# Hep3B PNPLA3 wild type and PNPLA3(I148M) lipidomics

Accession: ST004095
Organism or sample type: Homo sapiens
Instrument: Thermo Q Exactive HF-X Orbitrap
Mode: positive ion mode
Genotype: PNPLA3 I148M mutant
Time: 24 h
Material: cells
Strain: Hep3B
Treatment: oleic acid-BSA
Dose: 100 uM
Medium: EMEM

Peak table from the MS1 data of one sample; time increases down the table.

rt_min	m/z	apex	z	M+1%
12.60	1913.464	1.6e6	2	155
12.61	1556.151	2.2e6	-	-
12.63	1578.148	7.3e6	1	95
12.63	651.535	2.9e6	-	-
12.63	1926.461	1.8e6	-	-
12.64	760.435	4.2e6	-	-
12.64	1164.371	2.2e6	-	-
12.66	302.794	1.8e6	-	-
12.67	1558.168	2.6e6	-	-
12.67	785.085	2.5e6	-	-
12.67	787.737	2.4e6	-	-
12.67	1177.883	2.1e6	-	-
12.69	794.109	5.2e6	-	-
12.69	781.178	4.9e6	-	-
12.70	214.475	5.3e6	-	-
12.70	692.523	2.4e6	-	-
12.70	1570.677	2.2e6	2	143
12.72	787.007	4.0e6	1	43
12.72	1952.985	2.8e6	-	-
12.72	797.590	2.3e6	-	-
12.72	806.075	2.0e6	-	-
12.72	788.021	1.7e6	-	-
12.73	631.566	3.7e6	-	-
12.73	841.579	3.2e6	-	-
12.73	908.623	3.1e6	-	-
12.73	1570.175	2.4e6	1	132
12.73	1594.177	1.2e6	-	-
12.74	786.199	4.4e6	1	42
12.74	786.983	1.8e6	-	-
12.74	734.607	1.7e6	-	-
12.76	786.735	4.4e6	-	-
12.76	840.575	3.3e6	-	-
12.76	1652.180	1.8e6	-	-
12.77	1595.181	1.8e6	-	-
12.79	1478.116	6.3e6	1	102
12.79	882.607	5.9e6	1	52
12.79	1436.068	3.9e6	1	69
12.79	865.579	2.5e6	-	-
12.79	740.520	2.3e6	-	-
12.79	1190.890	2.2e6	-	-
12.80	814.560	2.2e6	-	-
12.82	756.553	2.8e6	1	62
12.83	1596.192	3.6e6	-	-
12.83	786.757	2.5e6	-	-
12.83	579.526	2.0e6	-	-
12.83	1000.902	1.7e6	-	-
12.83	302.794	1.5e6	-	-
12.84	1534.159	3.1e6	-	-
12.84	786.466	2.7e6	-	-
12.84	787.021	2.4e6	-	-
12.84	1889.913	2.1e6	-	-
12.86	1622.209	1.6e6	1	107
12.87	1597.196	3.7e6	1	52
12.87	1903.425	1.8e6	-	-
12.89	1881.397	4.0e6	1	66
12.89	750.535	3.5e6	1	57
12.89	744.921	2.1e6	-	-
12.90	738.649	4.1e6	-	-
12.90	1881.898	4.0e6	-	-
12.90	1511.087	2.2e6	-	-
12.92	1860.373	4.5e6	1	92
12.92	744.185	2.4e6	-	-
12.92	764.542	2.3e6	-	-
12.92	308.294	1.4e6	-	-
12.93	1860.876	4.0e6	1	65
12.93	1871.869	1.9e6	-	-
12.93	302.789	1.4e6	-	-
12.93	1893.904	1.4e6	-	-
12.95	750.523	4.6e6	-	-
12.95	739.642	2.3e6	-	-
12.95	1510.085	2.0e6	-	-
12.95	1541.123	1.5e6	-	-
12.96	1006.861	1.4e6	-	-
12.97	1581.164	2.7e6	-	-
12.97	1001.906	1.2e6	-	-
12.99	1534.096	3.5e6	1	147
12.99	800.615	2.3e6	-	-
13.00	1005.856	1.9e6	-	-
13.00	1908.378	1.8e6	-	-
13.00	1908.878	1.6e6	-	-
13.00	579.534	8.1e5	-	-
13.02	985.882	6.3e6	1	33
13.02	1000.900	1.9e6	-	-
13.02	1931.883	1.7e6	2	143
13.03	963.905	5.1e6	1	51
13.03	762.369	4.8e6	-	-
13.03	774.813	4.5e6	-	-
13.03	1578.147	3.5e6	1	101
13.03	1920.880	2.4e6	2	125
13.03	763.356	2.2e6	-	-
13.03	775.833	2.2e6	-	-
13.03	1919.375	1.4e6	1	153
13.03	1547.603	1.1e6	-	-
13.03	534.525	9.1e5	-	-
13.05	1931.379	1.9e6	1	128
13.05	655.562	1.2e6	-	-
13.05	1940.902	9.4e5	-	-
13.05	1916.892	9.4e5	1	146
13.05	341.305	8.4e5	-	-
13.06	658.540	4.1e6	1	49
13.06	214.476	1.6e6	-	-
13.06	1943.390	1.6e6	-	-
13.06	806.506	1.5e6	-	-
13.06	313.273	9.1e5	-	-
13.06	774.560	8.9e5	-	-
13.06	814.556	8.4e5	-	-
13.07	820.584	5.7e6	1	44
13.07	1562.116	4.4e6	1	92
13.07	1486.083	2.8e6	1	69
13.07	760.648	1.7e6	-	-
13.07	754.491	1.7e6	-	-
13.07	932.621	1.7e6	-	-
13.07	703.574	1.3e6	-	-
13.07	552.535	9.2e5	-	-
13.09	1584.118	2.2e6	-	-
13.11	537.535	1.6e6	1	34
13.11	578.522	1.5e6	-	-
13.11	540.535	1.5e6	-	-
13.11	1582.167	1.3e6	-	-
13.12	653.550	2.5e6	1	48
13.12	828.574	9.3e5	-	-
13.12	737.579	5.6e5	-	-
13.13	832.582	3.0e6	1	51
13.13	1576.143	2.0e6	1	81
13.13	777.564	1.9e6	1	64
13.13	1585.125	1.9e6	-	-
13.13	740.520	8.3e5	-	-
13.13	755.481	7.4e5	-	-
13.13	783.637	7.1e5	-	-
13.13	707.541	6.6e5	-	-
13.15	733.621	5.8e6	1	49
13.15	339.289	3.4e6	1	19
13.15	760.667	2.2e6	-	-
13.15	760.504	2.0e6	-	-
13.15	799.545	1.6e6	-	-
13.15	1550.129	1.1e6	1	101
13.15	732.589	8.7e5	-	-
13.15	888.648	7.5e5	-	-
13.15	751.594	7.4e5	-	-
13.15	659.514	6.1e5	-	-
13.16	667.529	2.4e6	1	53
13.16	705.485	2.0e6	1	46
13.16	550.628	1.7e6	1	52
13.16	1475.104	1.6e6	1	88
13.16	1449.090	1.1e6	1	108
13.16	1283.820	8.8e5	-	-
13.16	838.556	6.7e5	-	-
13.16	748.546	6.6e5	-	-
13.18	834.598	4.7e6	-	-
13.18	824.556	3.3e6	1	68
13.18	754.616	1.6e6	-	-
13.18	786.466	1.2e6	-	-
13.18	468.389	8.2e5	-	-
13.18	850.565	6.9e5	-	-
13.18	704.578	6.9e5	-	-
13.19	689.511	3.5e6	1	57
13.19	830.637	2.0e6	-	-
13.19	813.546	1.7e6	-	-
13.19	866.589	1.5e6	1	50
13.21	730.537	5.5e5	-	-
13.21	805.621	5.4e5	-	-
13.21	1527.113	5.0e5	-	-
13.22	794.605	1.7e6	-	-
13.22	630.553	7.6e5	-	-
13.24	835.602	2.3e6	-	-
13.24	1506.138	8.9e5	-	-
13.24	1518.145	8.5e5	-	-
13.24	1357.832	6.7e5	1	80
13.24	1515.118	5.6e5	-	-
13.25	1488.100	1.9e6	1	112
13.25	826.559	1.2e6	-	-
13.25	282.279	1.1e6	-	-
13.25	591.535	8.8e5	-	-
13.25	788.521	7.5e5	-	-
13.25	738.650	6.3e5	-	-
13.27	1552.130	9.0e5	1	97
13.27	1335.850	8.3e5	1	102
13.28	804.575	4.9e6	-	-
13.28	604.538	4.8e6	-	-
13.28	766.536	4.8e6	1	49
13.28	809.650	2.6e6	1	43
13.28	752.559	1.6e6	1	53
13.28	566.550	1.2e6	-	-
13.28	809.084	7.8e5	-	-
13.28	828.507	6.6e5	-	-
13.28	858.597	5.8e5	-	-
13.28	888.648	5.1e5	-	-
13.28	786.781	5.0e5	-	-
13.30	1148.765	9.3e5	1	85
13.30	1519.148	8.6e5	-	-
13.31	840.575	1.3e6	-	-
13.31	831.640	1.1e6	-	-
13.31	760.689	6.2e5	-	-
13.31	338.342	5.5e5	-	-
13.32	780.192	1.8e6	-	-
13.32	793.086	1.8e6	-	-
13.32	660.556	1.6e6	-	-
13.32	856.652	4.9e5	-	-
13.32	981.859	4.8e5	-	-
13.34	805.578	2.2e6	-	-
13.34	842.589	7.2e5	-	-
13.34	913.578	5.5e5	-	-
13.36	631.566	4.8e6	1	48
13.36	802.576	7.3e5	-	-
13.36	800.547	6.3e5	-	-
13.37	908.622	4.8e6	1	55
13.37	891.596	1.7e6	1	70
13.39	759.637	2.3e6	-	-
13.40	818.606	4.7e6	1	52
13.40	798.542	2.3e6	-	-
13.40	614.483	2.1e6	-	-
13.40	876.570	9.8e5	1	51
13.40	771.637	8.4e5	1	72
13.40	804.620	7.8e5	-	-
13.40	918.542	5.5e5	-	-
13.40	767.602	5.1e5	-	-
13.41	756.553	6.6e6	1	45
13.41	829.679	9.5e5	-	-
13.41	1028.917	8.3e5	1	48
13.43	745.621	6.5e6	1	42
13.43	1005.856	1.3e6	1	67
13.43	729.660	1.1e6	1	56
13.43	944.557	8.2e5	-	-
13.43	796.076	5.3e5	-	-
13.45	1106.755	2.7e6	1	66
13.45	1123.783	7.8e5	1	55
13.45	737.586	5.9e5	-	-
13.45	1128.738	5.1e5	-	-
13.46	741.542	5.3e5	1	64
13.46	1331.818	5.0e5	1	67
13.48	563.464	1.3e6	1	39
13.48	1309.836	9.6e5	1	88
13.48	1349.059	8.0e5	1	117
13.48	438.379	7.1e5	-	-
13.48	558.509	5.6e5	-	-
13.48	1326.861	5.3e5	-	-
13.49	806.569	2.4e6	1	45
13.49	1129.955	1.5e6	1	52
13.49	1375.075	1.2e6	1	85
13.49	848.617	7.8e5	1	60
13.52	1155.971	4.5e6	1	74
13.52	605.454	3.7e6	1	42
13.52	285.242	1.5e6	1	21
13.52	779.571	8.4e5	-	-
13.52	851.635	6.1e5	-	-
13.52	888.648	5.6e5	-	-
13.54	584.525	5.2e6	1	41
13.54	549.487	1.9e6	1	40
13.54	702.651	1.2e6	-	-
13.54	1102.722	7.9e5	1	75
13.54	1561.199	5.5e5	-	-
13.55	1080.740	4.7e6	1	71
13.55	706.538	1.5e6	1	38
13.55	1363.074	7.8e5	-	-
13.55	688.551	7.7e5	-	-
13.57	639.496	6.0e6	1	39
13.57	655.469	2.0e6	1	49
13.57	1232.002	1.8e6	1	84
13.57	1205.987	9.5e5	1	69
13.57	504.041	5.2e5	-	-
13.58	634.540	5.5e6	1	43
13.58	719.577	5.4e6	-	-
13.58	863.634	2.2e6	-	-
13.58	672.526	9.1e5	-	-
13.58	617.514	8.4e5	-	-
13.58	1097.767	7.5e5	1	77
13.58	1282.019	7.3e5	1	59
13.58	1425.088	6.9e5	1	94
13.58	788.541	6.6e5	-	-
13.60	820.584	6.5e6	1	54
13.60	313.273	1.9e6	-	-
13.60	1413.090	5.6e5	1	75
13.61	780.550	1.4e6	1	53
13.61	361.273	1.4e6	-	-
13.61	1308.034	1.3e6	1	78
13.61	676.526	1.2e6	1	41
13.61	1439.104	8.4e5	1	107
13.61	740.556	7.3e5	1	50
13.61	1401.089	6.9e5	-	-
13.61	655.566	6.6e5	-	-
13.61	934.636	5.8e5	-	-
13.61	1560.197	4.8e5	-	-
13.63	524.540	5.1e6	1	36
13.63	643.529	4.8e6	1	48
13.63	617.550	1.5e6	1	39
13.63	780.942	1.1e6	-	-
13.63	768.334	1.0e6	1	49
13.63	1518.145	7.9e5	1	95
13.63	1532.158	7.6e5	1	84
13.63	1451.105	6.9e5	1	92
13.63	287.237	5.9e5	-	-
13.63	1477.122	5.2e5	1	91
13.63	512.301	5.0e5	-	-
13.64	754.535	2.7e6	1	56
13.64	1258.018	2.6e6	1	87
13.64	774.667	1.3e6	-	-
13.64	1564.132	9.3e5	1	75
13.64	625.519	7.5e5	-	-
13.64	1571.180	6.9e5	-	-
13.64	724.523	6.9e5	-	-
13.64	1364.077	6.5e5	-	-
13.66	840.638	4.1e6	1	20
13.66	774.684	1.6e6	1	42
13.66	860.614	1.5e6	-	-
13.66	1557.166	1.1e6	1	55
13.66	1506.144	1.0e6	1	79
13.66	1528.128	8.6e5	1	108
13.66	1427.101	6.8e5	-	-
13.66	653.549	6.7e5	-	-
13.66	776.859	6.6e5	-	-
13.66	1154.753	6.3e5	-	-
13.66	663.565	6.0e5	-	-
13.66	1415.098	4.8e5	-	-
13.66	819.643	4.8e5	-	-
13.67	792.551	6.3e6	1	45
13.67	591.534	4.7e6	1	46
13.67	1132.771	4.0e6	1	66
13.67	797.653	2.4e6	1	55
13.67	1502.117	1.8e6	1	108
13.67	1544.163	1.6e6	1	111
13.67	1149.796	7.7e5	1	67
13.67	764.355	6.2e5	-	-
13.67	814.531	5.8e5	-	-
13.67	1582.178	5.4e5	1	111
13.68	1540.131	1.9e6	1	89
13.68	1389.089	1.3e6	1	85
13.68	766.571	1.1e6	-	-
13.68	850.632	9.5e5	-	-
13.68	1570.175	8.8e5	-	-
13.68	1465.112	8.0e5	-	-
13.68	208.039	4.8e5	-	-
13.70	778.613	1.0e6	-	-
13.71	728.559	6.2e6	1	41
13.71	605.454	1.7e6	1	33
13.71	861.617	1.0e6	-	-
13.71	1155.971	8.6e5	-	-
13.71	1402.091	7.5e5	-	-
13.73	1181.986	4.0e6	1	73
13.73	590.483	2.8e6	-	-
13.73	664.457	1.2e6	-	-
13.73	1284.034	7.4e5	1	93
13.73	818.640	7.2e5	-	-
13.74	707.500	2.4e6	1	53
13.74	669.545	2.0e6	1	57
13.74	214.470	8.4e5	-	-
13.74	387.289	8.1e5	-	-
13.76	311.258	6.4e6	1	20
13.76	771.639	9.4e5	1	52
13.76	830.591	8.2e5	1	53
13.76	677.467	5.0e5	-	-
13.77	575.503	6.9e6	1	33
13.77	1203.047	1.4e6	1	60
13.79	712.587	1.4e6	1	49
13.79	1223.977	1.1e6	1	105
13.79	593.513	1.0e6	-	-
13.79	658.596	9.1e5	-	-
13.79	717.544	8.7e5	-	-
13.79	571.461	6.8e5	-	-
13.80	774.535	1.5e6	1	52
13.80	512.416	1.0e6	-	-
13.80	618.506	5.8e5	-	-
13.82	774.550	7.2e5	1	52
13.82	844.581	6.6e5	1	62
13.82	887.633	5.5e5	-	-
13.82	847.690	4.9e5	-	-
13.85	683.657	8.1e5	-	-
13.87	886.629	8.1e5	-	-
13.87	970.719	6.6e5	1	54
13.87	864.571	5.0e5	-	-
13.88	550.556	2.1e6	1	44
13.88	1128.737	5.1e5	1	73
13.88	572.537	4.9e5	-	-
13.89	820.621	3.6e6	1	57
13.89	1106.755	2.6e6	1	74
13.89	825.618	1.7e6	-	-
13.89	1181.039	1.3e6	1	95
13.89	290.269	5.6e5	-	-
13.89	384.326	5.4e5	-	-
13.89	264.269	4.8e5	-	-
13.91	588.532	7.2e6	1	40
13.91	778.575	2.7e6	1	43
13.91	610.586	1.6e6	1	43
13.91	604.506	1.0e6	1	28
13.91	842.592	1.0e6	1	53
13.91	719.649	7.4e5	-	-
13.91	1123.783	6.4e5	-	-
13.91	713.655	5.3e5	-	-
13.91	725.608	4.8e5	-	-
13.92	868.606	8.9e5	1	68
13.94	1234.018	2.2e6	1	87
13.94	1207.055	1.5e6	1	63
13.94	530.529	4.9e5	-	-
13.96	682.653	3.1e6	-	-
13.96	703.655	6.9e5	-	-
13.97	1260.034	3.5e6	1	89
13.97	339.289	3.4e6	1	22
13.97	337.273	3.3e6	1	24
13.97	601.519	3.2e6	1	42
13.97	683.608	2.1e6	1	54
13.97	826.630	2.1e6	-	-
